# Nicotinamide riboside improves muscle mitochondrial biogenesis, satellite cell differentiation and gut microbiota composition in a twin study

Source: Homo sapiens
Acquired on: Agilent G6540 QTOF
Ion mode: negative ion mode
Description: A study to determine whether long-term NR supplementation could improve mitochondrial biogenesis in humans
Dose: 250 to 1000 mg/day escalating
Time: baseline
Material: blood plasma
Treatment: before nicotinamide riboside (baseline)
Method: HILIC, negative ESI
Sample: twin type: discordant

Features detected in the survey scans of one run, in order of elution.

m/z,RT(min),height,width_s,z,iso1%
528.995,7.37,8.1e2,12,-,-
562.996,7.37,8.1e2,9,-,-
244.990,7.38,1.1e3,7,-,-
468.996,7.38,8.6e2,9,-,-
452.996,7.38,8.5e2,9,-,-
118.993,7.38,8.2e2,21,-,-
613.002,7.40,1.1e3,26,-,-
569.003,7.40,1.0e3,6,-,-
398.994,7.40,8.0e2,3,-,-
729.005,7.40,8.0e2,31,-,-
514.996,7.41,9.0e2,5,-,-
384.991,7.41,8.8e2,5,-,-
402.989,7.41,8.8e2,4,-,-
400.990,7.43,8.0e2,13,-,-
396.994,7.44,8.5e2,13,-,-
334.994,7.46,9.4e2,8,-,-
486.994,7.46,9.3e2,9,-,-
893.005,7.46,8.0e2,22,-,-
426.991,7.47,8.5e2,12,-,-
552.995,7.47,8.3e2,29,-,-
615.001,7.47,8.1e2,11,-,-
500.994,7.47,8.1e2,21,-,-
617.001,7.49,8.4e2,26,-,-
534.996,7.49,8.0e2,34,-,-
572.996,7.50,8.4e2,12,-,-
376.994,7.51,9.5e2,11,-,-
517.000,7.51,8.1e2,13,-,-
551.008,7.52,8.9e2,5,-,-
358.997,7.52,8.5e2,13,-,-
354.995,7.52,8.3e2,10,-,-
719.004,7.53,8.5e2,13,-,-
160.842,7.54,9.3e2,7,-,-
246.960,7.56,9.9e2,4,-,-
549.005,7.58,8.9e2,6,-,-
497.001,7.59,8.0e2,6,-,-
332.997,7.60,8.6e2,22,-,-
376.987,7.60,8.2e2,3,-,-
356.993,7.60,8.0e2,4,-,-
368.991,7.62,1.0e3,34,-,-
440.995,7.62,9.9e2,18,-,-
384.995,7.63,9.7e2,6,-,-
324.992,7.63,9.5e2,53,-,-
344.983,7.64,8.2e2,7,-,-
566.998,7.64,8.2e2,24,-,-
400.996,7.65,8.9e2,13,-,-
488.996,7.65,8.5e2,24,-,-
348.998,7.66,8.6e2,11,-,-
530.997,7.66,8.5e2,27,-,-
619.005,7.66,8.2e2,4,-,-
244.990,7.68,1.3e3,3,-,-
454.998,7.68,9.9e2,7,-,-
580.998,7.68,9.8e2,29,-,-
605.004,7.69,9.5e2,6,-,-
472.999,7.69,9.1e2,19,-,-
326.991,7.70,1.3e3,29,-,-
314.990,7.70,9.7e2,23,-,-
600.996,7.71,8.6e2,15,-,-
434.998,7.73,1.1e3,23,-,-
514.999,7.73,9.0e2,17,-,-
570.999,7.74,8.0e2,29,-,-
394.989,7.75,9.5e2,13,-,-
446.992,7.75,8.5e2,7,-,-
226.993,7.76,9.2e2,12,-,-
180.990,7.76,8.2e2,13,-,-
683.002,7.76,8.1e2,7,-,-
373.006,7.77,9.0e2,6,-,-
382.997,7.77,8.2e2,24,-,-
256.985,7.78,9.0e2,9,-,-
553.004,7.78,8.6e2,6,-,-
486.997,7.78,8.2e2,14,-,-
381.002,7.79,8.4e2,3,-,-
450.999,7.80,1.1e3,14,-,-
344.990,7.80,8.5e2,9,-,-
564.999,7.80,8.0e2,9,-,-
713.002,7.81,8.0e2,24,-,-
550.996,7.82,8.4e2,43,-,-
452.992,7.83,1.1e3,9,-,-
322.992,7.83,8.7e2,17,-,-
440.999,7.83,8.1e2,5,-,-
358.996,7.84,1.2e3,23,-,-
500.996,7.84,8.8e2,43,-,-
400.992,7.84,8.4e2,7,-,-
308.998,7.86,1.1e3,5,-,-
368.993,7.86,9.2e2,4,-,-
338.995,7.86,9.2e2,9,-,-
312.991,7.87,8.9e2,13,-,-
504.996,7.87,8.6e2,24,-,-
508.994,7.87,8.0e2,11,-,-
318.989,7.89,1.0e3,24,-,-
549.001,7.89,8.5e2,20,-,-
406.994,7.90,8.8e2,10,-,-
464.994,7.90,8.5e2,16,-,-
394.994,7.91,8.3e2,13,-,-
432.994,7.92,1.0e3,18,-,-
482.997,7.92,9.6e2,35,-,-
314.872,7.92,8.0e2,5,-,-
516.997,7.93,9.0e2,14,-,-
420.995,7.95,8.3e2,18,-,-
502.994,7.96,8.8e2,18,-,-
346.994,7.97,1.1e3,9,-,-
372.999,7.97,8.4e2,10,-,-
376.986,7.97,8.4e2,7,-,-
400.993,7.98,8.7e2,9,-,-
540.994,7.98,8.6e2,25,-,-
620.997,7.98,8.0e2,24,-,-
391.000,7.99,1.2e3,20,-,-
452.999,7.99,9.5e2,7,-,-
472.999,8.00,1.2e3,8,-,-
296.996,8.00,8.8e2,4,-,-
416.997,8.00,8.6e2,22,-,-
584.995,8.00,8.1e2,37,-,-
672.994,8.00,8.1e2,14,-,-
356.994,8.01,1.1e3,20,-,-
440.992,8.01,8.9e2,7,-,-
488.999,8.01,8.3e2,19,-,-
370.995,8.01,8.0e2,23,-,-
440.997,8.02,9.2e2,12,-,-
464.999,8.02,8.2e2,16,-,-
318.984,8.03,1.1e3,24,-,-
422.998,8.03,8.4e2,42,-,-
374.989,8.03,8.2e2,10,-,-
568.998,8.03,8.1e2,17,-,-
244.988,8.04,1.2e3,12,-,-
314.994,8.05,9.4e2,7,-,-
352.992,8.05,8.1e2,6,-,-
506.993,8.07,8.2e2,20,-,-
376.991,8.08,8.6e2,29,-,-
418.996,8.09,1.1e3,21,-,-
538.832,8.12,1.2e3,4,-,-
356.996,8.12,9.0e2,4,-,-
336.994,8.13,8.5e2,7,-,-
314.990,8.14,1.1e3,18,-,-
545.002,8.14,8.4e2,10,-,-
186.104,8.15,9.4e2,14,-,-
357.000,8.16,1.1e3,11,-,-
436.995,8.17,8.8e2,33,-,-
372.903,8.18,8.8e2,9,-,-
458.988,8.18,8.8e2,10,-,-
518.996,8.19,8.5e2,4,-,-
162.839,8.20,8.7e2,8,-,-
374.994,8.20,8.5e2,3,-,-
470.996,8.21,1.0e3,76,-,-
422.990,8.21,8.2e2,6,-,-
450.992,8.22,9.2e2,13,-,-
472.995,8.22,8.2e2,4,-,-
440.997,8.24,9.5e2,5,-,-
346.996,8.24,9.3e2,12,-,-
304.992,8.25,8.7e2,4,-,-
505.001,8.26,8.3e2,11,-,-
336.988,8.27,9.3e2,18,-,-
518.992,8.29,8.2e2,5,-,-
308.997,8.31,8.9e2,39,-,-
244.987,8.32,9.0e2,24,-,-
554.998,8.34,9.7e2,5,-,-
371.000,8.34,8.2e2,12,-,-
326.991,8.35,1.2e3,31,-,-
587.002,8.36,8.6e2,12,-,-
793.018,8.36,8.1e2,4,-,-
132.868,8.37,9.5e2,10,-,-
376.986,8.37,8.6e2,9,-,-
434.998,8.37,8.2e2,5,-,-
542.999,8.37,8.1e2,9,-,-
598.998,8.38,8.0e2,20,-,-
358.996,8.39,1.0e3,28,-,-
456.995,8.39,8.5e2,20,-,-
741.010,8.40,8.1e2,6,-,-
486.997,8.41,8.1e2,19,-,-
119.036,8.42,9.2e2,16,-,-
338.992,8.42,8.6e2,13,-,-
356.997,8.42,8.4e2,7,-,-
390.995,8.44,8.1e2,5,-,-
606.997,8.46,8.0e2,17,-,-
514.994,8.47,8.5e2,8,-,-
551.002,8.47,8.4e2,17,-,-
406.999,8.49,8.4e2,7,-,-
382.999,8.51,9.6e2,7,-,-
390.997,8.51,8.5e2,4,-,-
374.991,8.52,1.0e3,14,-,-
338.996,8.55,8.0e2,7,-,-
350.990,8.56,1.2e3,12,-,-
300.993,8.57,9.3e2,25,-,-
340.999,8.58,8.8e2,9,-,-
356.996,8.60,1.1e3,7,-,-
439.000,8.60,8.7e2,14,-,-
555.001,8.61,8.5e2,23,-,-
524.994,8.62,8.9e2,32,-,-
456.992,8.62,8.5e2,6,-,-
526.996,8.62,8.3e2,4,-,-
180.989,8.62,8.0e2,6,-,-
492.996,8.64,8.3e2,3,-,-
482.993,8.65,1.0e3,7,-,-
314.991,8.65,9.9e2,6,-,-
480.996,8.66,8.7e2,5,-,-
600.993,8.66,8.6e2,7,-,-
396.995,8.67,9.5e2,11,-,-
306.997,8.67,9.3e2,12,-,-
378.997,8.67,8.8e2,9,-,-
338.990,8.67,8.6e2,8,-,-
244.986,8.67,8.4e2,16,-,-
400.994,8.69,1.1e3,32,-,-
